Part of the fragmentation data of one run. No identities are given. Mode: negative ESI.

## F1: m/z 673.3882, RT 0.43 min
240.9997/4
309.1791/4
310.1634/4
311.1665/76
324.1652/4
325.1806/93
339.1952/100
340.1950/9
353.1833/4
361.1427/4
477.1115/4
509.2361/4
513.3033/4
545.2616/4
553.0599/4
556.5089/4
557.1755/4
557.3082/65
557.7594/4
591.4318/4
629.2701/4
671.2203/4

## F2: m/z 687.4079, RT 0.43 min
311.1640/11
325.1806/52
338.1530/4
339.1952/100
361.1320/4
673.3555/30
685.2335/4

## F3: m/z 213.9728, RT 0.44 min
57.9770/13
79.9566/50
92.0498/32
134.0090/100
150.0021/16

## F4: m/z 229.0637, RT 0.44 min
96.9600/100

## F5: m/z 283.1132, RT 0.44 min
79.9548/10
80.9645/10
93.0346/3
96.9572/3
98.9545/4
120.0238/3
155.9856/26
183.0127/10
197.9915/4
211.0061/3
219.1340/100

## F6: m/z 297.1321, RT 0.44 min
59.0147/4
155.9891/4
183.0127/100
184.0179/12
233.1498/10
283.0965/6

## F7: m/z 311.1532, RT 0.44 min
183.0108/100
184.0179/21
197.0277/5
297.1510/7

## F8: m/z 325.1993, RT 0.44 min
183.0108/100
184.0198/33
311.1690/42

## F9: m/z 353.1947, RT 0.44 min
183.0108/21
325.1806/100

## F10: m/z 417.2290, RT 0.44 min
183.0108/5
353.1806/100

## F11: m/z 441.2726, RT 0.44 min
61.9865/8
79.9598/16
80.9645/8
96.9586/63
126.8983/8
164.9912/8
207.0665/8
219.0446/8
241.0084/100
242.0065/16
242.9956/16
253.2194/16
297.1534/77
311.1715/16
312.1738/16
313.1727/25
339.1952/25
340.2028/25
341.2923/16
353.1780/33
361.0573/16
417.2124/33

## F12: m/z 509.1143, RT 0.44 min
96.9600/14
98.9559/4
146.9720/4
179.0402/4
240.9975/100
243.0000/4
297.1461/4
309.0877/4
325.1806/11
339.1849/4
340.2002/4
353.1727/4
395.1765/4
424.1906/4
425.1753/4
429.1253/4
441.1114/4
441.2443/43

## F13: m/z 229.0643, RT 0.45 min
79.9592/5
96.9593/100

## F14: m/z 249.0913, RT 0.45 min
79.9585/5
80.9645/100

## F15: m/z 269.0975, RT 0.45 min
79.9548/9
80.9645/13
92.0262/4
96.9641/3
120.0222/4
155.9856/38
205.1197/100

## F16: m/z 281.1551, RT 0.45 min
41.9987/100
79.9573/3
80.9139/15
96.9600/75
201.0902/3
205.1217/4
223.0309/4
269.0850/17

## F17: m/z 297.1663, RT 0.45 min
59.0136/10
170.0036/4
183.0108/100
184.0179/34
197.0257/5
198.0370/5
233.1519/6
237.1104/5

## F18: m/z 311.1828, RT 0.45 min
183.0089/100
184.0179/35

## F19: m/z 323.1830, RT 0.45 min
96.9586/10
183.0127/5
311.1690/100

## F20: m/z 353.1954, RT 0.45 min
183.0108/100
184.0198/9

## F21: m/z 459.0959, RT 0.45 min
96.9586/43
240.9975/100
289.0863/3
379.1178/4
382.8922/6

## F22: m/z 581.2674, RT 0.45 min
96.9614/7
119.9730/5
241.0019/90
312.1564/5
313.1105/100
325.1780/7
339.1383/10
418.1688/5
420.1943/22
459.0764/12
484.1790/5
499.3365/5
500.9959/5
518.9766/5

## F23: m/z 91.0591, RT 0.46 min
40.0194/21
45.0017/21
50.0076/21
59.9669/100
74.9910/75
75.9640/25

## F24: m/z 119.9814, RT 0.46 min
79.9573/100

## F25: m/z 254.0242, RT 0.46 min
41.9969/4
61.9877/7
68.9964/4
79.9573/23
80.9670/7
83.0233/4
92.0613/4
96.9600/11
107.0598/4
117.0191/4
123.0525/7
126.9078/4
131.0331/83
132.0211/4
136.0100/4
138.0251/4
144.0495/7
146.0568/15
149.0647/7
158.1325/4
174.0567/100
202.9978/7

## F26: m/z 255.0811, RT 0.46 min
41.9996/12
79.9573/7
80.9645/3
92.0275/4
93.0319/4
120.0222/5
155.9856/23
170.0017/7
191.1058/100
198.0033/4

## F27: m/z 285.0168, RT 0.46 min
59.0136/16
185.0238/5
201.0205/17
213.0176/21
255.0654/4
257.0060/100

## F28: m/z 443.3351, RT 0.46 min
61.9865/4
80.9632/4
96.9586/4
240.9888/4
257.0083/14
317.9482/4
371.2919/4
399.3246/100

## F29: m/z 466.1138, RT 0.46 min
80.9645/3
96.9586/51
119.9761/5
138.9677/3
170.0329/3
222.9973/3
224.1068/3
241.0040/100
242.0021/5
323.1514/3
339.1668/3
379.1151/3
386.1301/9
459.0735/46
466.1128/66

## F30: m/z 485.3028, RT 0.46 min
79.9560/8
96.9614/56
126.8999/12
210.9898/8
240.9997/100
242.0108/8
242.9978/12
285.0007/8
339.2030/8
340.0162/8
341.1729/8
354.9179/12
368.9209/29
383.9103/52
385.3076/36
395.2994/8
395.9199/8
397.3025/20
424.9146/16
457.2987/12
466.1037/29
466.9202/40

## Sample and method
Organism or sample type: Haliotis discus hannai
Acquired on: ABI Sciex 5600 TripleTOF
Preparation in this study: Hepatopancreas of three pooled abalones ground in liquid nitrogen, extracted with methanol:acetonitrile:water 2:2:1, dried and reconstituted; HILIC UHPLC (BEH Amide) on TripleTOF 6600, positive and negative mode.
This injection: material: hepatopancreas; acclimation: 30 °C for 62 days; method: negative ion mode, HILIC; treatment: 31 °C acute heat for 3 hours; heat exposure: group H exposure to 31°C for 3hours
Dataset: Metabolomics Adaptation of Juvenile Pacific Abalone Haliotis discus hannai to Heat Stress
